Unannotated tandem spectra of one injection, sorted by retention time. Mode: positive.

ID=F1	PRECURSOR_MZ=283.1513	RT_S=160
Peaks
283.152 : 1.00
225.109 : 0.27
123.040 : 0.19
167.066 : 0.16
281.133 : 0.14
108.045 : 0.12
215.023 : 0.12
156.010 : 0.11
109.063 : 0.10
184.109 : 0.09
265.144 : 0.09
214.039 : 0.08
227.052 : 0.08
228.018 : 0.08
149.066 : 0.07
189.045 : 0.07
197.018 : 0.07
264.113 : 0.07
254.108 : 0.07
209.085 : 0.07
229.113 : 0.07
280.976 : 0.07
127.034 : 0.06
139.072 : 0.06
178.950 : 0.06
273.009 : 0.06
83.048 : 0.06
121.032 : 0.06

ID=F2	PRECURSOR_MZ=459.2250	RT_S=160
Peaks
459.227 : 1.00
225.092 : 0.28
382.158 : 0.21
233.064 : 0.16
246.032 : 0.13
113.068 : 0.12
149.056 : 0.12
203.032 : 0.10
357.099 : 0.09
118.045 : 0.09
207.076 : 0.09
315.969 : 0.09
87.087 : 0.09
318.110 : 0.09
339.060 : 0.09
167.084 : 0.08
359.115 : 0.08
415.017 : 0.08
193.006 : 0.08
154.062 : 0.07
417.089 : 0.07
88.078 : 0.07
178.032 : 0.07
253.089 : 0.07
261.816 : 0.07
147.039 : 0.07
111.068 : 0.07
374.064 : 0.07

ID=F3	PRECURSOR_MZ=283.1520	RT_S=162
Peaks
123.042 : 1.00
283.152 : 0.54
225.105 : 0.23
183.100 : 0.15
181.046 : 0.15
167.069 : 0.12
124.044 : 0.11
80.022 : 0.09
145.016 : 0.09
243.145 : 0.07
221.125 : 0.07
270.046 : 0.07
207.092 : 0.07
246.227 : 0.07
225.221 : 0.06
219.018 : 0.06
221.071 : 0.06
277.103 : 0.06
121.053 : 0.05
135.067 : 0.05
160.939 : 0.05
272.056 : 0.05
281.117 : 0.05
224.092 : 0.05
83.048 : 0.05
110.067 : 0.05
178.955 : 0.05
93.067 : 0.04

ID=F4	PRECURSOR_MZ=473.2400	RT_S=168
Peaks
473.241 : 1.00
255.104 : 0.18
114.104 : 0.14
297.111 : 0.12
315.124 : 0.12
223.076 : 0.07
131.131 : 0.07
237.089 : 0.04
195.080 : 0.04
325.106 : 0.04
414.193 : 0.03
298.114 : 0.03
456.217 : 0.03
256.107 : 0.02
149.058 : 0.02
224.078 : 0.02
415.196 : 0.02
205.070 : 0.02
471.213 : 0.02
265.088 : 0.01
267.156 : 0.01
176.071 : 0.01
316.133 : 0.01
123.044 : 0.01
301.140 : 0.01
290.138 : 0.01
206.045 : 0.01
115.105 : 0.01

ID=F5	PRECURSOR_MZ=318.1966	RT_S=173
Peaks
150.062 : 1.00
149.060 : 0.87
167.034 : 0.53
89.059 : 0.45
297.105 : 0.20
131.069 : 0.18
133.093 : 0.17
102.068 : 0.16
80.055 : 0.15
105.034 : 0.14
106.037 : 0.13
276.140 : 0.13
168.035 : 0.12
299.158 : 0.12
107.034 : 0.12
241.093 : 0.11
243.148 : 0.10
281.134 : 0.10
155.116 : 0.10
240.071 : 0.10
167.106 : 0.09
207.088 : 0.09
216.074 : 0.09
294.068 : 0.09
107.073 : 0.09
164.111 : 0.09
243.069 : 0.09
151.063 : 0.08

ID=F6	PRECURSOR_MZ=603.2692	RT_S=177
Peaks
415.164 : 1.00
263.080 : 0.38
245.071 : 0.37
416.166 : 0.19
227.060 : 0.19
433.178 : 0.05
264.084 : 0.05
209.049 : 0.04
246.074 : 0.04
417.168 : 0.03
281.094 : 0.02

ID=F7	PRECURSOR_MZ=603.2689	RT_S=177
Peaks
415.164 : 1.00
263.080 : 0.40
245.070 : 0.34
416.168 : 0.19
227.059 : 0.14
433.174 : 0.06
417.170 : 0.04
209.050 : 0.04
264.084 : 0.04
246.073 : 0.04
281.088 : 0.03

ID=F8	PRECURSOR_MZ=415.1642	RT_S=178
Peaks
415.164 : 1.00
263.080 : 0.80
245.069 : 0.46
227.059 : 0.24
264.084 : 0.10
209.047 : 0.06
281.091 : 0.05
228.066 : 0.05
189.045 : 0.05
153.026 : 0.04
245.018 : 0.03
286.099 : 0.03
149.058 : 0.03
181.034 : 0.02
165.022 : 0.02
291.109 : 0.02
217.080 : 0.02
183.107 : 0.02
226.133 : 0.02
171.033 : 0.02
205.112 : 0.02
312.117 : 0.02
129.050 : 0.02
156.999 : 0.02
247.841 : 0.02
210.060 : 0.02
325.123 : 0.02
413.188 : 0.02

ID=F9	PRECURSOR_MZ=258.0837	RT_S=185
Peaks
107.049 : 1.00
258.084 : 0.51
247.062 : 0.34
141.026 : 0.26
108.050 : 0.17
177.005 : 0.13
229.048 : 0.13
159.032 : 0.11
195.066 : 0.11
221.108 : 0.09
151.113 : 0.09
221.075 : 0.09
157.001 : 0.08
247.116 : 0.08
160.016 : 0.08
133.067 : 0.07
96.049 : 0.07
186.092 : 0.07
177.048 : 0.07
207.036 : 0.07
199.042 : 0.07
97.028 : 0.06
134.998 : 0.06
105.034 : 0.06
239.055 : 0.06
132.013 : 0.06
141.995 : 0.06
181.020 : 0.06

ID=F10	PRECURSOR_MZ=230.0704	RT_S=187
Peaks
230.071 : 1.00
105.033 : 0.58
215.023 : 0.28
197.013 : 0.23
149.060 : 0.16
179.001 : 0.13
150.063 : 0.12
225.067 : 0.08
207.052 : 0.08
163.027 : 0.06
106.036 : 0.06
181.038 : 0.05
160.991 : 0.05
212.099 : 0.05
145.018 : 0.03
116.999 : 0.02
95.049 : 0.02
180.003 : 0.02
198.016 : 0.02
208.056 : 0.02
77.039 : 0.01
119.001 : 0.01
217.022 : 0.01

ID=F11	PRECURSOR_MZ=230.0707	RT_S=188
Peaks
230.070 : 1.00
105.033 : 0.49
215.023 : 0.28
197.013 : 0.20
149.061 : 0.16
150.064 : 0.14
163.028 : 0.10
225.064 : 0.09
179.004 : 0.08
181.038 : 0.05
95.050 : 0.04
207.056 : 0.04
216.025 : 0.03
212.096 : 0.03
160.991 : 0.03
217.028 : 0.03
213.102 : 0.03
106.036 : 0.02
77.038 : 0.02
117.002 : 0.02
198.014 : 0.02
226.067 : 0.01
180.004 : 0.01
199.016 : 0.01
211.101 : 0.01

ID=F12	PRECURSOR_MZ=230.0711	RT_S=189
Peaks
230.071 : 1.00
105.034 : 0.59
215.025 : 0.34
150.063 : 0.31
197.011 : 0.26
179.003 : 0.25
207.050 : 0.12
149.060 : 0.12
225.068 : 0.11
198.012 : 0.10
106.039 : 0.06
181.965 : 0.06
181.033 : 0.06
217.058 : 0.05
211.076 : 0.05
171.083 : 0.05
163.033 : 0.05
122.989 : 0.04
216.022 : 0.04
184.136 : 0.04
193.122 : 0.04
137.012 : 0.03
145.017 : 0.03
169.017 : 0.03
211.131 : 0.03
160.986 : 0.03
175.103 : 0.03
182.997 : 0.03

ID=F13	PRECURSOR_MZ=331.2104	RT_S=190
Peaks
331.209 : 1.00
149.059 : 0.90
329.196 : 0.12
149.029 : 0.06
230.076 : 0.05
247.083 : 0.04
150.064 : 0.03
315.143 : 0.03
225.110 : 0.03
151.036 : 0.03
272.229 : 0.03
325.107 : 0.03
141.059 : 0.03
315.115 : 0.03
210.787 : 0.03
226.078 : 0.03
271.167 : 0.03
297.167 : 0.03
305.030 : 0.03
282.140 : 0.02
95.085 : 0.02
177.042 : 0.02
242.100 : 0.02
271.094 : 0.02
111.044 : 0.02
189.087 : 0.02
187.120 : 0.02
251.069 : 0.02

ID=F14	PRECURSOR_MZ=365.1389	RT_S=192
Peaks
365.135 : 1.00
251.120 : 0.04
163.074 : 0.03
247.067 : 0.03
293.128 : 0.03
363.171 : 0.03
107.048 : 0.02
197.129 : 0.02
242.993 : 0.02
349.198 : 0.02
321.224 : 0.02
156.113 : 0.02
159.065 : 0.02
173.082 : 0.02
139.075 : 0.02
167.060 : 0.02
237.110 : 0.02
257.227 : 0.02
266.986 : 0.02
309.163 : 0.02
150.982 : 0.02
223.053 : 0.02
282.061 : 0.02
110.977 : 0.02
286.118 : 0.01
167.076 : 0.01
183.055 : 0.01
243.110 : 0.01

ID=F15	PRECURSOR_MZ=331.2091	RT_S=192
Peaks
149.060 : 1.00
331.208 : 0.36
150.063 : 0.12
329.194 : 0.06
105.035 : 0.06
151.054 : 0.04
275.166 : 0.04
195.104 : 0.03
266.964 : 0.03
159.065 : 0.03
201.012 : 0.03
329.114 : 0.03
106.039 : 0.02
328.108 : 0.02
78.039 : 0.02
123.119 : 0.02
83.048 : 0.02
167.072 : 0.02
201.086 : 0.02
207.095 : 0.02
217.028 : 0.02
155.085 : 0.02

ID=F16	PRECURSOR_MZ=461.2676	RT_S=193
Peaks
89.059 : 1.00
251.162 : 0.89
133.085 : 0.67
177.115 : 0.56
233.081 : 0.45
188.105 : 0.40
210.115 : 0.34
252.161 : 0.31
199.127 : 0.27
232.129 : 0.25
166.089 : 0.21
144.084 : 0.18
251.127 : 0.16
323.161 : 0.15
156.075 : 0.15
221.136 : 0.15
392.195 : 0.15
459.296 : 0.15
233.048 : 0.13
198.083 : 0.13
145.080 : 0.12
348.100 : 0.12
310.330 : 0.11
234.087 : 0.11
347.170 : 0.10
187.072 : 0.10
259.118 : 0.10
335.651 : 0.10

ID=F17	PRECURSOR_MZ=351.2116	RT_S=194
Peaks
351.214 : 1.00
349.187 : 0.14
237.111 : 0.10
333.203 : 0.10
349.148 : 0.09
235.098 : 0.08
122.069 : 0.06
157.109 : 0.05
289.170 : 0.05
275.077 : 0.05
133.078 : 0.05
190.142 : 0.05
215.029 : 0.05
322.121 : 0.05
105.032 : 0.04
139.071 : 0.04
275.174 : 0.04
295.121 : 0.04
202.072 : 0.04
253.158 : 0.04
305.097 : 0.04
265.107 : 0.04
327.045 : 0.04
333.299 : 0.04
334.093 : 0.04
307.117 : 0.04
245.148 : 0.04
300.162 : 0.04

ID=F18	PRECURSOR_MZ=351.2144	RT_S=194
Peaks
351.214 : 1.00
163.117 : 0.06
123.078 : 0.06
349.209 : 0.06
115.056 : 0.05
248.995 : 0.05
273.087 : 0.05
317.105 : 0.05
305.144 : 0.04
223.164 : 0.04
125.134 : 0.04
215.010 : 0.04
229.043 : 0.04
178.081 : 0.04
230.075 : 0.04
349.175 : 0.04
251.070 : 0.04
181.845 : 0.03
193.126 : 0.03
219.030 : 0.03
245.127 : 0.03
277.062 : 0.03
184.008 : 0.03
325.029 : 0.03
165.128 : 0.03
230.999 : 0.03
133.104 : 0.03
145.070 : 0.03

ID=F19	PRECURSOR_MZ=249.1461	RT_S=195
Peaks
249.147 : 1.00
215.023 : 0.10
197.013 : 0.08
141.095 : 0.06
205.036 : 0.05
189.156 : 0.04
169.985 : 0.04
177.087 : 0.04
191.053 : 0.04
105.033 : 0.03
119.068 : 0.03
190.114 : 0.03
147.043 : 0.03
231.044 : 0.03
237.033 : 0.03

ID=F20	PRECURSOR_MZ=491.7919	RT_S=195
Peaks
89.060 : 1.00
188.102 : 0.96
133.084 : 0.88
483.288 : 0.80
210.118 : 0.74
177.110 : 0.70
232.139 : 0.60
298.174 : 0.59
484.281 : 0.58
329.111 : 0.56
281.169 : 0.50
287.152 : 0.46
307.177 : 0.45
102.068 : 0.44
142.099 : 0.44
391.101 : 0.43
316.094 : 0.41
333.132 : 0.41
302.220 : 0.40
283.145 : 0.39
481.280 : 0.39
263.064 : 0.38
279.027 : 0.38
355.125 : 0.38
155.098 : 0.36
168.873 : 0.36
254.120 : 0.35
201.014 : 0.34

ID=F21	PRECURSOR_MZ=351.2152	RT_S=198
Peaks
351.211 : 1.00
235.095 : 0.37
191.064 : 0.09
349.209 : 0.09
227.079 : 0.09
318.179 : 0.09
209.075 : 0.07
333.212 : 0.07
336.652 : 0.07
151.991 : 0.07
163.044 : 0.06
163.078 : 0.06
253.062 : 0.06
124.089 : 0.06
167.068 : 0.06
151.115 : 0.05
313.203 : 0.05
167.028 : 0.05
293.139 : 0.05
263.077 : 0.05
349.142 : 0.05
93.069 : 0.05
123.079 : 0.05
207.127 : 0.05
208.035 : 0.05
221.068 : 0.05
309.090 : 0.05
265.074 : 0.04

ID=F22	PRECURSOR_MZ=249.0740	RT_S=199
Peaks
129.049 : 1.00
249.072 : 0.34
231.061 : 0.24
192.032 : 0.20
237.101 : 0.19
208.011 : 0.19
110.974 : 0.18
174.084 : 0.16
106.075 : 0.15
173.099 : 0.15
113.046 : 0.14
215.022 : 0.14
160.993 : 0.11
178.060 : 0.11
195.054 : 0.11
210.034 : 0.11
207.060 : 0.10
247.129 : 0.09

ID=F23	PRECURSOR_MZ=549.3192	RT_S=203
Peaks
337.104 : 1.00
338.113 : 0.19
133.086 : 0.17
233.077 : 0.17
89.062 : 0.09
133.966 : 0.05
177.111 : 0.04
259.086 : 0.04
526.996 : 0.04
335.925 : 0.03
451.159 : 0.03
357.130 : 0.03
144.077 : 0.03
530.186 : 0.03
276.163 : 0.03
345.194 : 0.03
468.280 : 0.03
368.126 : 0.03
266.187 : 0.03
107.068 : 0.02
166.083 : 0.02
252.167 : 0.02
350.183 : 0.02
80.053 : 0.02
527.053 : 0.02
234.079 : 0.02
255.152 : 0.02
425.250 : 0.02

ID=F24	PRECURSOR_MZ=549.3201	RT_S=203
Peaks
337.105 : 1.00
338.105 : 0.18
233.080 : 0.11
232.132 : 0.04
133.086 : 0.03
89.059 : 0.03
143.089 : 0.03
366.101 : 0.03
431.139 : 0.03
439.233 : 0.03
293.128 : 0.02
308.200 : 0.02
140.069 : 0.02
177.113 : 0.02
269.113 : 0.02
337.030 : 0.02
233.021 : 0.02
337.207 : 0.02
191.090 : 0.02
446.070 : 0.02
171.072 : 0.02
221.116 : 0.02
349.920 : 0.02
406.127 : 0.02
452.152 : 0.02
472.157 : 0.02
526.975 : 0.02

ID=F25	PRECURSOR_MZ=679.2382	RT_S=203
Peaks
365.137 : 1.00
337.106 : 0.42
366.139 : 0.14
338.098 : 0.07
335.184 : 0.04
181.049 : 0.04
338.071 : 0.04
419.187 : 0.03
169.041 : 0.03
441.235 : 0.03
558.259 : 0.03
364.085 : 0.03
517.109 : 0.03
201.128 : 0.02
179.004 : 0.02
369.209 : 0.02
337.054 : 0.02
337.203 : 0.02
365.194 : 0.02
525.127 : 0.02
298.064 : 0.02
386.170 : 0.02
589.195 : 0.02
632.075 : 0.02
149.060 : 0.02
299.932 : 0.02
312.110 : 0.02

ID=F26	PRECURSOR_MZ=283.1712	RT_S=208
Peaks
107.048 : 1.00
283.170 : 0.54
189.126 : 0.25
121.067 : 0.11
135.043 : 0.10
128.990 : 0.10
207.144 : 0.09
116.061 : 0.08
271.111 : 0.08
99.043 : 0.07
105.049 : 0.07
116.077 : 0.07
77.014 : 0.07
179.061 : 0.07
197.011 : 0.07
103.060 : 0.07
121.094 : 0.07
106.037 : 0.07
215.087 : 0.07
256.943 : 0.07
122.107 : 0.06
242.102 : 0.06
105.068 : 0.06
109.105 : 0.06
169.079 : 0.06
187.113 : 0.06
155.000 : 0.06
251.161 : 0.06

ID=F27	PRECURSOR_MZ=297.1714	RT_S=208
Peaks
126.092 : 1.00
285.160 : 0.91
297.171 : 0.67
125.083 : 0.66
124.072 : 0.51
225.141 : 0.38
211.121 : 0.36
283.145 : 0.30
164.074 : 0.27
270.138 : 0.26
271.152 : 0.25
211.174 : 0.19
183.110 : 0.19
286.171 : 0.19
159.125 : 0.18
136.073 : 0.17
238.144 : 0.17
210.116 : 0.16
267.152 : 0.16
83.089 : 0.15
179.151 : 0.14
295.192 : 0.14
190.096 : 0.13
224.133 : 0.13
247.133 : 0.13
295.117 : 0.13
270.173 : 0.12
285.906 : 0.12

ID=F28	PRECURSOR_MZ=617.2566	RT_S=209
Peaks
615.315 : 1.00
617.250 : 0.66
365.150 : 0.19
337.110 : 0.15
614.307 : 0.15
188.100 : 0.14
490.227 : 0.14
615.240 : 0.14
492.248 : 0.13
491.238 : 0.13
133.087 : 0.13
366.150 : 0.13
166.093 : 0.12
612.884 : 0.11
210.114 : 0.10
313.150 : 0.08
303.108 : 0.08
303.158 : 0.07
539.972 : 0.06
254.133 : 0.06
466.258 : 0.06
502.540 : 0.06
146.065 : 0.06
521.198 : 0.06
528.179 : 0.06
233.079 : 0.06
420.493 : 0.05
593.966 : 0.05

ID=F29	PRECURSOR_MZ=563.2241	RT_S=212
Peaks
337.106 : 1.00
338.114 : 0.15
249.110 : 0.14
249.139 : 0.10
335.181 : 0.10
366.136 : 0.08
339.132 : 0.07
410.940 : 0.07
210.124 : 0.06
319.136 : 0.06
561.319 : 0.06
219.106 : 0.06
383.056 : 0.06
191.149 : 0.05
279.848 : 0.05
324.145 : 0.05
428.196 : 0.05
351.182 : 0.05
437.187 : 0.05
213.084 : 0.05
250.109 : 0.05
561.261 : 0.05
149.061 : 0.05
276.159 : 0.05
221.153 : 0.04
426.203 : 0.04
542.248 : 0.04
399.072 : 0.04

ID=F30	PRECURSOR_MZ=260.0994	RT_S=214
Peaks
196.144 : 1.00
220.012 : 0.88
99.977 : 0.75
110.054 : 0.61
179.140 : 0.59
150.041 : 0.57
116.079 : 0.51
225.152 : 0.51
188.068 : 0.49
98.984 : 0.47
163.065 : 0.47
176.968 : 0.47
195.140 : 0.45
215.994 : 0.43
113.060 : 0.41
243.082 : 0.41
137.097 : 0.39
144.081 : 0.39
216.976 : 0.39
166.977 : 0.37
201.167 : 0.35
241.143 : 0.35
130.960 : 0.33
215.064 : 0.33

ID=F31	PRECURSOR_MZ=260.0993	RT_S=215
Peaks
209.069 : 1.00
231.122 : 0.81
127.074 : 0.79
154.947 : 0.64
183.071 : 0.62
150.980 : 0.51
161.013 : 0.51
207.137 : 0.51
223.163 : 0.49
102.055 : 0.47
192.983 : 0.47
253.016 : 0.47
203.147 : 0.45
160.937 : 0.43
201.130 : 0.43
241.166 : 0.43
247.089 : 0.40
174.968 : 0.38
258.141 : 0.38
181.054 : 0.34

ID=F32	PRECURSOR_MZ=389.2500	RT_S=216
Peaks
389.252 : 1.00
217.080 : 0.22
235.094 : 0.11
387.237 : 0.09
353.230 : 0.07
125.096 : 0.06
155.106 : 0.06
149.022 : 0.05
262.078 : 0.05
325.023 : 0.04
373.179 : 0.04
165.003 : 0.04
85.064 : 0.04
156.117 : 0.04
251.106 : 0.04
305.371 : 0.04
332.156 : 0.04
269.081 : 0.04
266.143 : 0.04
266.101 : 0.03
294.052 : 0.03
299.069 : 0.03
344.894 : 0.03
149.062 : 0.03
221.037 : 0.03
227.102 : 0.03
327.131 : 0.03
334.165 : 0.03

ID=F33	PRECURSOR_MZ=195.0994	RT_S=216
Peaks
195.101 : 1.00
85.959 : 0.11
173.039 : 0.10
128.049 : 0.09
89.061 : 0.09
184.078 : 0.08
139.076 : 0.07
164.019 : 0.07
151.043 : 0.05
106.037 : 0.05
133.030 : 0.05

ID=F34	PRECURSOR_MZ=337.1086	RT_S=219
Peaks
337.104 : 1.00
335.185 : 0.12
327.146 : 0.01
211.134 : 0.01
308.878 : 0.01
149.056 : 0.01
333.146 : 0.01
269.310 : 0.01
284.077 : 0.01
223.171 : 0.01
302.168 : 0.01
153.093 : 0.01
177.097 : 0.01
221.082 : 0.01
232.879 : 0.01
264.070 : 0.01

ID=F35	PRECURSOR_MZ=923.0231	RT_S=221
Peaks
923.013 : 1.00
789.990 : 0.62
677.979 : 0.41
247.932 : 0.19
565.963 : 0.18
453.948 : 0.13
433.945 : 0.09
299.927 : 0.09
321.927 : 0.09
431.949 : 0.08
790.999 : 0.07
454.948 : 0.07
677.920 : 0.07
256.968 : 0.06
319.928 : 0.06
657.957 : 0.06
229.923 : 0.05
566.962 : 0.05
675.978 : 0.05
543.971 : 0.05
808.003 : 0.05
545.969 : 0.04
655.977 : 0.04
678.982 : 0.04
233.055 : 0.04
433.912 : 0.04
245.944 : 0.03
655.937 : 0.03

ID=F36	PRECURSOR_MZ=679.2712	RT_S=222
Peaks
365.136 : 1.00
337.107 : 0.48
335.180 : 0.18
338.108 : 0.09
367.147 : 0.06
366.134 : 0.06
367.203 : 0.04
337.410 : 0.03
400.850 : 0.03
235.986 : 0.03
337.163 : 0.03
339.109 : 0.03
247.113 : 0.03
408.695 : 0.03
257.097 : 0.02
175.077 : 0.02
213.118 : 0.02
333.161 : 0.02
337.194 : 0.02
374.178 : 0.02
278.134 : 0.02
337.030 : 0.02
163.078 : 0.02
475.102 : 0.02
478.227 : 0.02
165.070 : 0.02
215.056 : 0.02
271.167 : 0.02

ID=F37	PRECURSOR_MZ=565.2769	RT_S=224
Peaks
337.104 : 1.00
338.106 : 0.16
249.144 : 0.10
563.364 : 0.06
337.065 : 0.06
249.109 : 0.05
334.202 : 0.05
251.158 : 0.04
339.110 : 0.04
267.173 : 0.04
315.167 : 0.04
365.038 : 0.04
209.070 : 0.03
257.075 : 0.03
379.198 : 0.03
366.131 : 0.03
407.153 : 0.03
438.983 : 0.03
197.011 : 0.03
339.212 : 0.03
440.114 : 0.03
116.082 : 0.03
245.817 : 0.03
261.103 : 0.03
309.215 : 0.03
447.352 : 0.03
229.072 : 0.03
251.075 : 0.03

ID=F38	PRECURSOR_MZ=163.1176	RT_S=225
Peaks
105.033 : 1.00
135.124 : 0.29
138.053 : 0.28
83.015 : 0.27
116.973 : 0.24
98.984 : 0.22
145.066 : 0.22
105.013 : 0.21
146.058 : 0.21
99.044 : 0.19
82.011 : 0.18

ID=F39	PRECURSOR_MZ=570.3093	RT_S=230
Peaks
570.306 : 1.00
337.104 : 0.53
412.322 : 0.47
261.110 : 0.30
510.294 : 0.22
353.186 : 0.21
455.323 : 0.20
567.383 : 0.19
394.305 : 0.16
567.146 : 0.14
181.055 : 0.14
161.134 : 0.13
105.034 : 0.13
300.120 : 0.12
395.329 : 0.12
333.258 : 0.11
99.047 : 0.10
211.949 : 0.10
241.154 : 0.10
410.106 : 0.10
147.120 : 0.10
302.143 : 0.10
338.103 : 0.10
266.007 : 0.09
321.259 : 0.09
447.145 : 0.09
511.305 : 0.09
567.348 : 0.09

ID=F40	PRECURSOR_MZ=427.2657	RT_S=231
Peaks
427.269 : 1.00
425.264 : 0.18
265.154 : 0.12
425.212 : 0.11
193.087 : 0.10
379.683 : 0.10
185.080 : 0.10
235.112 : 0.10
178.998 : 0.09
165.120 : 0.09
316.926 : 0.09
380.159 : 0.08
253.064 : 0.08
121.102 : 0.08
234.087 : 0.08
363.955 : 0.08
365.203 : 0.08
377.218 : 0.08
105.070 : 0.07
163.076 : 0.07
365.087 : 0.07
408.682 : 0.07
411.179 : 0.07
257.077 : 0.07
324.151 : 0.07
336.949 : 0.07
360.112 : 0.07
271.174 : 0.07

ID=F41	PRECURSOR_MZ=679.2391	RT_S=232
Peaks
365.136 : 1.00
337.103 : 0.50
366.142 : 0.23
338.111 : 0.10
367.160 : 0.06
339.136 : 0.05
323.056 : 0.05
675.379 : 0.05
161.094 : 0.04
365.015 : 0.04
462.202 : 0.04
369.180 : 0.04
329.960 : 0.04
507.266 : 0.03
159.105 : 0.03
237.114 : 0.03
474.785 : 0.03
510.258 : 0.03
333.170 : 0.03
331.134 : 0.03
337.030 : 0.03
349.207 : 0.03
365.188 : 0.03
218.086 : 0.03
509.236 : 0.03
524.207 : 0.03
255.030 : 0.03
289.093 : 0.03

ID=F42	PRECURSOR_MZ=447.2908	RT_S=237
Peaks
447.294 : 1.00
261.111 : 0.11
445.232 : 0.10
271.138 : 0.07
293.140 : 0.07
111.081 : 0.06
215.022 : 0.06
342.175 : 0.05
328.171 : 0.05
387.246 : 0.05
211.150 : 0.05
276.027 : 0.05
229.967 : 0.04
121.103 : 0.04
285.063 : 0.04
83.081 : 0.04
341.175 : 0.04
191.105 : 0.04
227.136 : 0.04
135.042 : 0.04
164.054 : 0.04
280.072 : 0.04
393.175 : 0.04
426.095 : 0.04
277.107 : 0.04
279.092 : 0.04
289.104 : 0.04
311.060 : 0.04

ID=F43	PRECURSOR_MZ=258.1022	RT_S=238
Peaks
258.100 : 1.00
215.024 : 0.88
197.013 : 0.53
197.084 : 0.43
164.077 : 0.28
206.091 : 0.26
163.075 : 0.23
105.033 : 0.21
179.001 : 0.21
160.992 : 0.13
240.131 : 0.12
117.091 : 0.10
209.068 : 0.09
145.070 : 0.08
233.032 : 0.07
191.061 : 0.07
216.031 : 0.06
112.991 : 0.05
206.066 : 0.05
207.058 : 0.04
255.050 : 0.04
180.008 : 0.04
197.232 : 0.04
166.056 : 0.04
124.047 : 0.04
165.077 : 0.04
198.016 : 0.04
149.010 : 0.03

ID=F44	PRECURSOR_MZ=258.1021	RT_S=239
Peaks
258.103 : 1.00
215.022 : 0.52
197.013 : 0.37
163.075 : 0.37
105.033 : 0.35
164.078 : 0.31
197.083 : 0.24
179.003 : 0.22
160.990 : 0.14
206.087 : 0.14
191.057 : 0.12
198.012 : 0.11
233.034 : 0.10
118.092 : 0.10
117.089 : 0.09
216.031 : 0.09
112.990 : 0.06
239.124 : 0.06
209.054 : 0.05
183.056 : 0.05
190.060 : 0.05
217.032 : 0.04
95.052 : 0.04
193.019 : 0.04
95.084 : 0.04
210.078 : 0.04
227.087 : 0.04
242.095 : 0.04

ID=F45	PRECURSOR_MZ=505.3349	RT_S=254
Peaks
505.329 : 1.00
125.097 : 0.10
503.263 : 0.10
245.139 : 0.09
177.121 : 0.09
503.308 : 0.08
265.153 : 0.08
414.083 : 0.08
215.022 : 0.07
305.666 : 0.07
399.030 : 0.07
394.196 : 0.07
503.373 : 0.07
118.073 : 0.06
95.053 : 0.06
228.140 : 0.06
334.665 : 0.06
376.139 : 0.06
349.134 : 0.06
233.079 : 0.06
465.288 : 0.06
223.138 : 0.05
283.161 : 0.05
469.720 : 0.05
299.057 : 0.05
336.242 : 0.05
349.167 : 0.05
188.009 : 0.05

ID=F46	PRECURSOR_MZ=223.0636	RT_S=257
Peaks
223.064 : 1.00
207.143 : 0.48
209.011 : 0.43
217.075 : 0.31
207.031 : 0.28
177.979 : 0.27
105.033 : 0.22
184.098 : 0.17
210.105 : 0.17
213.987 : 0.16
182.194 : 0.14
192.088 : 0.14
95.049 : 0.12
107.037 : 0.12
136.934 : 0.12
208.796 : 0.11
215.025 : 0.11
175.029 : 0.10
192.980 : 0.10
217.005 : 0.10
179.003 : 0.09
189.020 : 0.09
190.998 : 0.09
209.157 : 0.08

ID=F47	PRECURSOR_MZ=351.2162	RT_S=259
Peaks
351.213 : 1.00
349.198 : 0.13
151.106 : 0.08
229.893 : 0.08
229.078 : 0.08
215.068 : 0.08
349.094 : 0.07
267.047 : 0.07
135.116 : 0.06
165.045 : 0.06
217.188 : 0.06
291.991 : 0.06
121.101 : 0.06
219.017 : 0.06
295.229 : 0.06
349.151 : 0.05
303.084 : 0.05
325.012 : 0.05
101.058 : 0.05
227.202 : 0.05
297.181 : 0.05
346.385 : 0.05
152.106 : 0.05
253.108 : 0.05
311.901 : 0.05
182.925 : 0.04
283.067 : 0.04
333.200 : 0.04

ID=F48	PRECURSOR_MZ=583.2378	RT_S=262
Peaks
583.231 : 1.00
581.342 : 0.28
403.168 : 0.24
523.221 : 0.23
267.152 : 0.20
463.200 : 0.19
143.084 : 0.13
285.129 : 0.11
183.127 : 0.10
295.134 : 0.10
329.125 : 0.10
365.131 : 0.10
460.073 : 0.10
580.280 : 0.10
141.070 : 0.09
313.212 : 0.09
567.293 : 0.09
233.072 : 0.09
417.387 : 0.09
265.135 : 0.09
567.381 : 0.09
105.034 : 0.08
245.101 : 0.08
337.015 : 0.08
348.893 : 0.08
442.192 : 0.08
466.025 : 0.08
562.773 : 0.08

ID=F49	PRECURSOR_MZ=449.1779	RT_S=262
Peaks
449.182 : 1.00
241.148 : 0.23
333.096 : 0.17
447.265 : 0.16
259.152 : 0.15
229.075 : 0.14
331.173 : 0.14
447.238 : 0.13
245.140 : 0.13
411.233 : 0.13
429.254 : 0.12
109.102 : 0.12
333.052 : 0.12
271.206 : 0.12
126.907 : 0.11
233.073 : 0.10
106.072 : 0.10
298.167 : 0.10
359.258 : 0.10
400.138 : 0.10
409.052 : 0.10
216.990 : 0.09
334.094 : 0.09
145.102 : 0.09
227.128 : 0.09
135.081 : 0.09
343.210 : 0.09
159.115 : 0.08

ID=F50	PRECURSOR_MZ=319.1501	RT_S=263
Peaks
319.151 : 1.00
149.059 : 0.14
274.928 : 0.13
143.054 : 0.12
297.145 : 0.11
87.043 : 0.10
163.115 : 0.10
309.125 : 0.10
149.094 : 0.09
190.094 : 0.09
247.079 : 0.09
282.193 : 0.09
197.010 : 0.08
257.129 : 0.08
247.206 : 0.08
176.064 : 0.08
105.032 : 0.07
154.952 : 0.07
221.075 : 0.07
251.100 : 0.07
300.152 : 0.07
304.074 : 0.07
157.089 : 0.07
202.128 : 0.07
260.109 : 0.07
279.042 : 0.07
211.142 : 0.06
229.097 : 0.06

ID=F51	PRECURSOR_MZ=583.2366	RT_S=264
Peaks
583.242 : 1.00
365.141 : 0.25
267.161 : 0.19
580.355 : 0.19
581.360 : 0.16
128.062 : 0.15
255.312 : 0.14
299.137 : 0.14
265.142 : 0.14
351.906 : 0.14
163.082 : 0.13
580.210 : 0.11
337.102 : 0.11
447.237 : 0.11
523.210 : 0.11
162.865 : 0.11
371.165 : 0.11
391.084 : 0.11
399.090 : 0.11
445.227 : 0.11
480.241 : 0.11
523.566 : 0.11
579.368 : 0.11
215.017 : 0.10
131.090 : 0.10
357.175 : 0.10
276.987 : 0.10
285.067 : 0.10

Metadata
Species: Homo sapiens
Mass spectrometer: maXis
Sample: material: feces
Data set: Danone fermentation study
MassIVE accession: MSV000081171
